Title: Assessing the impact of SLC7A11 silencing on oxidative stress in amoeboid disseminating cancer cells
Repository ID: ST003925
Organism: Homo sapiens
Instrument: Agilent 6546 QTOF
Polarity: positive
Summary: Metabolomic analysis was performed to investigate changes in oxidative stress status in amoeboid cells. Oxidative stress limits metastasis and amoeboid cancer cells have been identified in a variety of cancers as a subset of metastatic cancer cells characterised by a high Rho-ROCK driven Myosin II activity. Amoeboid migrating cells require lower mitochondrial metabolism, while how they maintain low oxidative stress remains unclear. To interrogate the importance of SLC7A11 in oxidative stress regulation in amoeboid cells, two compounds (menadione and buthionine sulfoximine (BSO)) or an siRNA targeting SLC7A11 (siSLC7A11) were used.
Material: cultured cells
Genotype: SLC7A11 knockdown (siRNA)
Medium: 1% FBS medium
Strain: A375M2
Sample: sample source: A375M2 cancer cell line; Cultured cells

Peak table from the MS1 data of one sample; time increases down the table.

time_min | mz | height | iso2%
14.61 | 226.251 | 1.1e4 | -
14.61 | 196.915 | 7.6e3 | -
14.61 | 136.930 | 6.1e3 | -
14.61 | 585.399 | 5.1e3 | -
14.63 | 318.297 | 6.9e3 | -
14.63 | 362.323 | 5.8e3 | -
14.68 | 213.144 | 8.4e3 | -
14.68 | 491.126 | 6.7e3 | -
14.70 | 418.876 | 6.6e3 | -
14.70 | 373.217 | 6.4e3 | -
14.71 | 212.116 | 1.1e4 | -
14.73 | 126.935 | 6.7e3 | -
14.75 | 588.828 | 4.7e3 | -
14.76 | 119.084 | 1.5e4 | -
14.76 | 172.168 | 6.2e3 | -
14.78 | 191.105 | 1.2e4 | -
14.78 | 214.926 | 9.5e3 | -
14.81 | 396.891 | 6.9e3 | -
14.86 | 355.329 | 7.4e3 | -
14.88 | 271.272 | 1.3e4 | -
14.90 | 279.154 | 1.0e4 | -
14.90 | 296.328 | 4.7e3 | -
14.91 | 313.355 | 2.1e4 | -
14.91 | 456.824 | 8.2e3 | -
14.91 | 453.206 | 7.1e3 | -
14.93 | 301.282 | 1.8e4 | -
14.93 | 285.288 | 9.1e3 | -
14.95 | 240.230 | 1.1e4 | -
14.95 | 320.328 | 5.8e3 | -
14.95 | 567.275 | 5.2e3 | -
14.96 | 196.915 | 6.8e3 | -
14.98 | 240.134 | 1.3e4 | -
14.98 | 340.280 | 1.2e4 | -
14.98 | 230.246 | 1.0e4 | -
14.98 | 295.067 | 7.6e3 | -
15.00 | 539.149 | 9.7e3 | -
15.00 | 218.152 | 6.8e3 | -
15.01 | 440.857 | 6.1e3 | -
15.01 | 431.194 | 5.6e3 | -
15.03 | 255.111 | 6.4e3 | -
